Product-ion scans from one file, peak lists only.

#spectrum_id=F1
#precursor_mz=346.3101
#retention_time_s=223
mass/charge | height
100.9562 | 3
102.1274 | 8
118.0861 | 8
121.0509 | 3
122.0960 | 4
140.0680 | 7
182.1902 | 4
194.1149 | 4
217.1048 | 7
258.2788 | 5
273.1383 | 8
277.1044 | 3
279.1203 | 4
282.2790 | 3
283.2415 | 13
286.3100 | 4
295.1151 | 4
301.2519 | 4
309.1303 | 3
320.2560 | 7
344.2946 | 3
346.3102 | 100
END

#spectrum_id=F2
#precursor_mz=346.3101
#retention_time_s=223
mass/charge | height
100.0778 | 37
105.0699 | 100
107.0856 | 57
109.1012 | 76
117.0700 | 34
119.0859 | 65
121.1010 | 46
123.1170 | 41
127.0545 | 37
128.0611 | 43
131.0859 | 45
133.1013 | 45
135.1170 | 53
145.0865 | 35
145.1011 | 46
147.1169 | 72
149.1327 | 61
153.1282 | 37
159.1169 | 66
161.1329 | 79
173.1329 | 70
175.1485 | 53
END
